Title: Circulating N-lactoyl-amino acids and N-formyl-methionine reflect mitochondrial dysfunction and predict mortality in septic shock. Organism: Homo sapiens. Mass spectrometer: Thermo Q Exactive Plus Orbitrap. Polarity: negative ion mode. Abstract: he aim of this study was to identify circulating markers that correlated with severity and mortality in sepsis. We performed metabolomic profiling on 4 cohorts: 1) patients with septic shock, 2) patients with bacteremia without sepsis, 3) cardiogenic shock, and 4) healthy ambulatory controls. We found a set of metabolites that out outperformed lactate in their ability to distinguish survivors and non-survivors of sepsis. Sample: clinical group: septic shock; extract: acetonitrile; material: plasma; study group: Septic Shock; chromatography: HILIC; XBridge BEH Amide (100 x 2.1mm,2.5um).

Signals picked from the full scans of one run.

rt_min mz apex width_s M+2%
5.37 129.056 1.3e5 14 -
5.37 236.077 1.1e5 7 -
5.37 302.954 8.5e4 6 -
5.39 394.135 8.1e5 5 -
5.39 137.996 7.9e5 4 -
5.39 269.088 5.6e5 6 -
5.39 271.093 2.3e5 5 -
5.39 84.009 1.6e5 4 -
5.39 93.010 1.6e5 12 -
5.39 284.978 1.0e5 7 -
5.39 236.861 8.3e4 7 -
5.41 247.022 1.7e6 5 -
5.41 181.072 1.2e6 5 -
5.41 184.059 7.9e5 5 -
5.41 185.082 7.2e5 6 -
5.41 141.067 3.3e5 5 -
5.41 102.060 3.1e5 3 -
5.41 343.074 2.7e5 8 -
5.41 353.976 2.4e5 5 -
5.41 202.012 2.2e5 5 -
5.41 215.104 2.1e5 7 -
5.41 230.043 2.1e5 5 -
5.41 344.999 1.9e5 5 -
5.41 103.053 1.8e5 5 -
5.41 313.114 1.7e5 7 -
5.41 451.953 1.4e5 5 -
5.41 217.012 1.4e5 16 -
5.41 378.104 1.2e5 5 -
5.41 442.977 1.0e5 6 -
5.42 298.010 1.3e6 5 -
5.42 493.964 1.0e6 5 -
5.42 233.007 6.4e5 8 -
5.42 187.001 5.3e5 9 -
5.42 441.198 4.7e5 8 -
5.42 591.941 4.1e5 5 -
5.42 220.095 3.4e5 5 -
5.42 397.985 3.3e5 5 -
5.42 495.962 2.3e5 3 -
5.42 190.011 2.0e5 14 -
5.42 300.008 1.7e5 5 -
5.42 435.031 1.6e5 9 -
5.42 244.113 1.2e5 19 -
5.42 689.919 1.1e5 5 -
5.42 168.991 1.1e5 8 -
5.42 267.090 1.0e5 13 -
5.42 214.049 9.4e4 6 -
5.42 294.960 9.4e4 7 -
5.44 156.982 1.1e6 8 -
5.44 157.058 6.7e5 12 -
5.44 157.005 3.9e5 14 -
5.44 156.978 3.9e5 8 -
5.44 132.946 3.5e5 14 -
5.44 214.956 2.4e5 13 -
5.44 158.982 2.1e5 10 -
5.44 201.017 2.1e5 13 -
5.44 532.925 1.9e5 6 -
5.44 134.943 1.3e5 6 -
5.44 436.946 1.1e5 8 -
5.44 338.969 1.0e5 7 -
5.46 289.033 1.1e6 5 -
5.46 212.957 1.1e6 16 -
5.46 335.930 1.0e6 9 19
5.46 238.994 4.5e5 9 -
5.46 433.906 4.2e5 9 -
5.46 256.947 3.9e5 15 -
5.46 237.953 3.8e5 9 -
5.46 434.948 3.4e5 8 -
5.46 338.929 3.2e5 10 -
5.46 143.970 2.6e5 12 -
5.46 492.855 2.2e5 13 -
5.46 531.883 1.9e5 8 -
5.46 200.039 1.9e5 7 -
5.46 209.022 1.5e5 12 -
5.46 127.076 1.4e5 6 -
5.46 293.919 1.3e5 13 -
5.46 340.927 1.1e5 6 -
5.46 122.960 1.1e5 6 -
5.46 690.809 1.0e5 12 -
5.46 412.908 9.9e4 12 -
5.46 100.041 8.4e4 6 -
5.48 506.888 1.5e6 10 36
5.48 392.880 1.0e6 15 -
5.48 686.811 9.2e5 8 48
5.48 336.971 7.6e5 8 -
5.48 588.834 7.4e5 12 41
5.48 452.902 7.0e5 12 31
5.48 397.171 6.6e5 5 -
5.48 744.853 5.8e5 7 53
5.48 277.033 5.3e5 10 -
5.48 454.919 5.2e5 8 -
5.48 490.857 5.1e5 15 -
5.48 784.788 5.1e5 7 51
5.48 550.878 5.0e5 8 -
5.48 356.940 5.0e5 9 -
5.48 205.989 5.0e5 6 -
5.48 354.924 4.4e5 12 -
5.48 198.082 3.5e5 5 -
5.48 435.127 3.1e5 5 -
5.48 604.865 3.0e5 12 -
5.48 394.878 2.9e5 15 -
5.48 552.896 2.7e5 7 -
5.48 552.877 2.5e5 8 -
5.48 436.906 2.4e5 8 -
5.48 116.978 2.2e5 17 -
5.48 884.763 2.2e5 5 -
5.48 842.829 2.1e5 7 -
5.48 258.964 1.5e5 9 -
5.48 171.006 1.5e5 13 -
5.48 606.863 1.4e5 12 -
5.48 650.874 1.3e5 5 -
5.48 356.923 1.1e5 10 -
5.48 435.905 9.3e4 5 -
5.48 534.883 8.7e4 9 -
5.50 290.088 7.2e5 6 -
5.50 108.013 5.3e5 5 -
5.50 217.119 4.2e5 6 -
5.50 648.853 3.1e5 12 -
5.50 882.765 3.0e5 7 -
5.50 173.082 2.7e5 6 -
5.50 155.923 2.1e5 12 -
5.50 158.070 2.0e5 8 -
5.50 285.086 1.7e5 7 -
5.50 240.952 1.4e5 12 -
5.50 139.000 8.8e4 16 -
5.52 353.145 9.8e5 5 -
5.52 580.936 9.0e5 6 -
5.52 577.925 8.4e5 6 -
5.52 484.957 7.3e5 6 -
5.52 157.001 6.0e5 12 -
5.52 228.028 6.0e5 6 -
5.52 187.109 5.5e5 6 -
5.52 678.912 3.6e5 6 -
5.52 391.101 3.4e5 5 -
5.52 675.902 3.3e5 5 -
5.52 579.924 2.9e5 5 -
5.52 535.915 2.2e5 5 -
5.52 260.064 2.0e5 5 -
5.52 718.847 1.8e5 5 -
5.52 715.838 1.7e5 5 -
5.52 650.853 1.3e5 10 -
5.52 620.870 1.2e5 5 -
5.52 522.893 1.1e5 5 -
5.52 328.900 8.1e4 10 -
5.54 414.008 1.7e6 5 -
5.54 223.062 1.6e6 5 -
5.54 316.031 1.2e6 5 -
5.54 417.018 1.1e6 5 -
5.54 511.985 8.9e5 5 -
5.54 342.971 8.7e5 5 -
5.54 173.053 8.2e5 6 -
5.54 232.070 8.0e5 6 -
5.54 172.012 7.8e5 5 -
5.54 319.041 7.3e5 5 -
5.54 170.043 7.1e5 6 -
5.54 169.002 7.0e5 5 -
5.54 440.948 6.9e5 5 -
5.54 339.961 6.9e5 5 -
5.54 410.998 6.8e5 5 -
5.54 514.995 6.4e5 5 -
5.54 229.060 6.2e5 6 -
5.54 191.007 5.5e5 5 -
5.54 97.977 5.0e5 12 -
5.54 313.021 4.8e5 3 -
5.54 289.003 4.5e5 5 -
5.54 437.938 4.4e5 6 -
5.54 582.934 4.1e5 5 -
5.54 416.005 4.1e5 5 -
5.54 175.012 4.0e5 6 -
5.54 609.962 3.6e5 5 -
5.54 285.992 3.6e5 5 -
5.54 170.033 3.5e5 5 -
5.54 187.997 3.4e5 6 -
5.54 93.055 3.3e5 5 -
5.54 202.080 3.2e5 3 -
5.54 147.017 3.2e5 6 -
5.54 172.002 3.1e5 6 -
5.54 244.994 3.0e5 5 -
5.54 89.038 3.0e5 5 -
5.54 92.048 2.9e5 6 -
5.54 326.940 2.6e5 6 -
5.54 205.090 2.5e5 3 -
5.54 219.051 2.5e5 3 -
5.54 257.055 2.4e5 5 -
5.54 323.930 2.3e5 6 -
5.54 265.043 2.3e5 6 -
5.54 538.925 2.3e5 5 -
5.54 463.113 2.1e5 5 -
5.54 421.907 1.9e5 5 -
5.54 309.070 1.9e5 5 -
5.54 241.984 1.9e5 5 -
5.54 424.917 1.8e5 6 -
5.54 306.060 1.6e5 6 -
5.54 187.014 1.6e5 6 -
5.54 484.938 1.5e5 5 -
5.54 341.959 1.5e5 5 -
5.54 375.009 1.4e5 9 -
5.54 119.045 1.3e5 8 -
5.54 262.033 1.2e5 6 -
5.54 519.884 1.1e5 5 -
5.54 472.985 1.0e5 6 -
5.54 393.883 8.2e4 14 -
5.56 309.119 6.2e5 5 -
5.56 266.055 5.7e5 7 -
5.56 365.135 5.0e5 6 -
5.56 263.095 4.2e5 5 -
5.56 260.084 3.0e5 5 -
5.56 347.075 2.7e5 3 -
5.56 159.077 2.3e5 6 -
5.56 219.038 2.3e5 7 -
5.56 370.078 2.2e5 5 -
5.56 144.006 2.0e5 8 -
5.56 157.123 1.6e5 20 -
5.56 211.075 1.1e5 10 -
5.56 154.062 1.0e5 7 -
5.58 168.078 1.6e6 10 -
5.58 231.058 1.3e6 6 -
5.58 133.081 1.3e6 6 -
5.58 228.039 1.2e6 6 -
5.58 130.062 9.0e5 5 -
5.58 171.066 4.0e5 7 -
5.58 277.134 3.3e5 8 -
5.58 265.093 3.1e5 3 -
5.58 293.028 2.8e5 5 -
5.58 274.124 2.2e5 8 -
5.58 459.172 1.3e5 8 -
5.60 294.903 1.6e6 16 23
5.60 371.119 1.4e6 5 -
5.60 119.017 9.4e5 6 -
5.60 129.019 8.2e5 5 -
5.60 403.156 6.9e5 5 -
5.60 271.114 6.6e5 12 -
5.60 115.051 6.3e5 5 -
5.60 85.030 6.2e5 9 -
5.60 469.096 6.0e5 5 -
5.60 268.104 5.5e5 8 -
5.60 179.038 5.4e5 8 -
5.60 400.146 4.8e5 5 -
5.60 205.083 3.6e5 3 -
5.60 238.093 3.1e5 16 -
5.60 95.014 3.0e5 5 -
5.60 211.082 2.5e5 10 -
5.60 321.203 1.6e5 7 -
5.60 265.075 1.2e5 9 -
5.60 117.056 1.2e5 7 -
5.60 215.015 1.2e5 5 -
5.60 208.065 1.1e5 6 -
5.60 270.121 1.1e5 7 -
5.60 145.062 1.1e5 7 -
5.60 97.965 8.3e4 17 -
5.60 448.846 8.0e4 6 -
5.62 83.025 1.4e6 9 -
5.62 155.046 3.9e5 8 -
5.62 252.892 3.5e5 7 -
5.62 156.042 3.3e5 5 -
5.62 91.030 2.6e5 8 -
5.62 263.017 2.2e5 8 -
5.62 196.926 1.8e5 10 -
5.62 248.973 1.4e5 29 -
5.62 211.028 1.4e5 6 -
5.62 296.882 1.3e5 6 -
5.62 214.023 1.2e5 6 -
5.62 394.859 1.0e5 16 -
5.64 191.020 8.6e5 8 -
5.64 173.093 6.4e5 6 -
5.64 147.030 6.2e5 6 -
5.64 248.065 4.0e5 6 -
5.64 72.009 4.0e5 4 -
5.64 245.054 3.8e5 5 -
5.64 286.060 2.1e5 6 -
5.64 350.869 1.8e5 8 -
5.64 116.046 1.5e5 5 -
5.66 159.066 1.7e6 5 -
5.66 193.035 1.0e6 9 -
5.66 74.025 9.9e5 5 -
5.66 117.019 9.3e5 5 -
5.66 304.134 8.6e5 5 -
5.66 112.052 7.7e5 33 -
5.66 75.009 7.4e5 6 -
5.66 327.152 5.9e5 4 -
5.66 105.019 5.3e5 5 -
5.66 212.160 4.1e5 5 -
5.66 430.156 3.8e5 5 -
5.66 87.045 3.7e5 5 -
5.66 215.092 3.6e5 4 -
5.66 203.104 3.3e5 5 -
5.66 94.981 3.3e5 6 -
5.66 116.960 3.1e5 6 -
5.66 322.055 2.4e5 5 -
5.66 99.009 1.7e5 6 -
5.66 175.025 1.4e5 9 -
5.66 95.986 1.1e5 5 -
5.66 109.041 9.1e4 7 -
5.66 126.017 8.2e4 5 -
5.66 150.023 7.9e4 5 -
5.68 99.045 6.0e5 8 -
5.68 112.040 1.6e5 12 -
5.68 111.009 1.1e5 8 -
5.68 132.030 1.0e5 6 -
5.70 179.038 1.2e6 5 -
5.70 259.091 7.2e5 3 -
5.70 140.033 2.5e5 3 -
5.70 373.078 1.5e5 6 -
5.72 360.989 1.2e6 6 -
5.72 282.057 1.1e6 5 -
5.72 209.054 7.3e5 5 -
5.72 442.993 7.2e5 6 -
5.72 508.964 5.3e5 5 -
5.72 524.996 4.3e5 5 -
5.72 528.066 3.9e5 9 -
5.72 255.056 3.5e5 6 -
5.73 82.003 1.1e6 11 -
5.73 364.060 9.3e5 6 -
5.73 311.099 8.9e5 7 -
5.73 453.123 8.2e5 6 -
5.73 446.063 7.5e5 6 -
5.73 140.107 6.2e5 36 -
5.73 70.339 5.7e5 3 -
5.73 371.119 4.9e5 7 -
5.73 672.970 4.9e5 10 -
5.73 171.027 4.8e5 22 -
5.73 590.967 4.6e5 8 -
5.73 337.060 4.6e5 8 -
5.73 419.063 4.3e5 6 -
5.73 813.015 4.0e5 8 -
5.73 252.046 3.3e5 6 -
5.73 334.049 3.3e5 7 -
5.73 895.019 2.4e5 6 -
5.73 174.037 2.0e5 24 -
5.75 568.049 1.3e6 6 -
5.75 238.031 1.3e6 6 -
5.75 566.043 8.2e5 6 -
5.75 157.050 5.8e5 6 -
5.75 732.056 4.9e5 6 -
5.75 362.033 3.7e5 5 -
5.75 416.053 3.6e5 6 -
5.75 754.974 3.3e5 10 -
5.75 305.201 3.2e5 21 -
5.75 664.983 2.6e5 8 -
5.75 243.048 2.6e5 5 -
5.75 387.280 2.4e5 18 -
5.75 222.911 2.4e5 7 -
5.75 304.849 2.4e5 6 -
5.75 374.015 2.1e5 26 -
5.77 484.040 1.4e6 6 -
5.77 650.053 8.4e5 6 -
5.77 648.046 5.0e5 7 -
5.77 97.027 4.0e5 15 -
5.77 730.050 3.6e5 5 -
5.77 185.043 3.3e5 34 -
5.77 897.508 2.8e5 33 -
5.77 362.981 2.5e5 32 -
5.77 371.015 2.5e5 9 -
5.77 82.114 1.3e5 5 -
5.79 387.052 1.1e6 33 -
5.79 452.014 9.4e5 33 -
5.79 209.004 9.4e5 36 -
5.79 116.972 8.7e5 24 -
5.79 127.997 7.4e5 8 -
5.79 387.006 6.8e5 31 -
5.79 537.017 5.2e5 33 -
5.79 76.257 4.7e5 33 -
5.79 390.034 4.6e5 15 -
5.79 534.017 4.5e5 15 -
5.79 79.451 4.3e5 10 -
5.79 619.020 3.1e5 15 -
5.79 879.545 2.8e5 31 -
5.79 280.978 2.3e5 31 -
5.79 850.524 2.2e5 10 -
5.79 891.025 2.1e5 8 -
5.79 117.259 1.8e5 7 -
5.79 88.563 1.6e5 17 -
5.81 70.340 8.0e5 15 -
5.81 308.098 6.8e5 6 -
5.81 187.061 5.1e5 5 -
5.81 686.017 5.1e5 7 -
5.81 932.025 3.2e5 5 -
5.81 96.759 3.0e5 33 -
5.81 768.523 2.9e5 7 -
5.81 645.016 2.9e5 17 -
5.81 821.504 2.7e5 11 -
5.81 575.495 2.7e5 8 -
5.81 701.023 2.5e5 31 -
5.81 862.505 2.3e5 13 -
5.81 70.451 1.8e5 15 -
5.81 698.999 1.7e5 7 -
5.81 691.193 1.4e5 10 -
5.83 141.035 1.5e6 6 -
5.83 373.010 1.3e6 34 -
5.83 635.040 1.2e6 20 -
5.83 305.038 1.1e6 33 -
5.83 985.009 1.1e6 13 -
5.83 141.041 9.0e5 5 -
5.83 223.029 7.5e5 34 -
5.83 717.044 6.8e5 16 -
5.83 780.000 6.5e5 15 -
5.83 277.054 4.5e5 10 -
5.83 739.501 4.1e5 10 -
5.83 809.523 3.1e5 9 -
5.83 751.481 2.6e5 6 -
5.83 635.992 2.5e5 11 -
